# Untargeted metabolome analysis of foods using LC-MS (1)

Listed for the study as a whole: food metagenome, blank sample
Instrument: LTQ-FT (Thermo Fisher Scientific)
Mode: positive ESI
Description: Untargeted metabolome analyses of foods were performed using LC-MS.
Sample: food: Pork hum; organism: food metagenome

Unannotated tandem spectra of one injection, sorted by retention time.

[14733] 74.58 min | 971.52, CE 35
405.14	217
563.18	356
645.34	205
659.38	333
825.69	365
918.49	999
927.59	698

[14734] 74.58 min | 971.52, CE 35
498.21	122
581.33	999
582.55	80
635.86	193
662.78	334
673.11	212
726.35	276
806.32	72
813.11	219
825.48	535
849.09	312
913.85	299
925.58	407

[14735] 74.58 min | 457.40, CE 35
158.09	28
380.36	274
381.45	88
398.40	999
399.37	378

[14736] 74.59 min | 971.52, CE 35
663.60	352
767.25	999
819.73	467
862.93	374
954.25	337

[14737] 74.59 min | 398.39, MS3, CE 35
116.13	69
140.05	35
158.04	798
247.31	33
282.32	265
300.18	265
380.38	999

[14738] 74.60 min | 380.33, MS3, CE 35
115.94	828
119.96	77
134.98	100
246.99	119
265.04	63
282.16	100
296.04	26
308.46	204
324.24	169
334.35	999
352.20	641
362.38	190

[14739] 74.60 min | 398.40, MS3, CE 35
116.05	21
158.02	833
265.40	27
282.32	142
300.28	390
352.24	38
380.34	999

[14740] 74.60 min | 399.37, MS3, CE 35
116.16	52
158.00	512
159.11	251
248.29	21
283.11	120
299.87	23
300.65	30
301.39	103
318.42	45
370.45	28
381.47	999

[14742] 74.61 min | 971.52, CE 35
405.20	235
417.22	428
423.33	302
448.91	240
469.50	168
495.47	96
579.70	63
581.13	341
627.52	92
716.60	166
725.51	166
825.16	999
921.22	383
953.80	476

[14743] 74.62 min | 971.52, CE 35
405.41	50
419.27	177
423.27	494
469.03	151
469.63	136
581.65	999
599.65	72
626.93	288
630.98	174
633.14	125
645.01	327
662.92	40
741.68	142
798.77	52
808.54	145
824.87	491
825.52	88
826.41	498
882.03	297
942.57	106

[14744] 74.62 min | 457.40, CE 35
157.99	42
380.35	266
381.37	94
398.40	999
399.39	384

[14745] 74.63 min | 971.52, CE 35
267.90	98
424.66	112
582.34	120
645.72	999
690.58	162
810.29	303
936.84	217
954.64	120
955.64	149
